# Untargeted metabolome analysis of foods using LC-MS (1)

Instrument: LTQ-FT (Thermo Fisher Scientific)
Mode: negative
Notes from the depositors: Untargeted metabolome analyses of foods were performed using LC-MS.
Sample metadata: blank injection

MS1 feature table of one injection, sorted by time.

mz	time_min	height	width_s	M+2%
424.953	106.22	7.7e2	26	-
552.438	106.26	8.0e2	13	-
613.792	106.35	1.4e3	12	-
424.941	106.35	6.3e2	36	-
502.197	106.35	5.9e2	24	-
460.349	106.35	5.8e2	20	-
789.183	106.47	1.1e3	24	-
1381.042	106.47	7.6e2	31	-
690.528	106.55	1.4e3	50	-
394.591	106.55	8.2e2	27	-
424.946	106.55	8.0e2	43	-
789.165	106.59	1.0e3	13	-
613.778	106.63	6.4e2	17	-
424.955	106.68	6.6e2	18	-
613.825	106.72	1.4e3	12	-
789.205	106.76	1.0e3	7	-
920.737	106.76	5.3e2	10	-
920.710	106.80	5.9e2	17	-
613.812	106.84	1.4e3	12	-
552.432	106.84	9.5e2	12	-
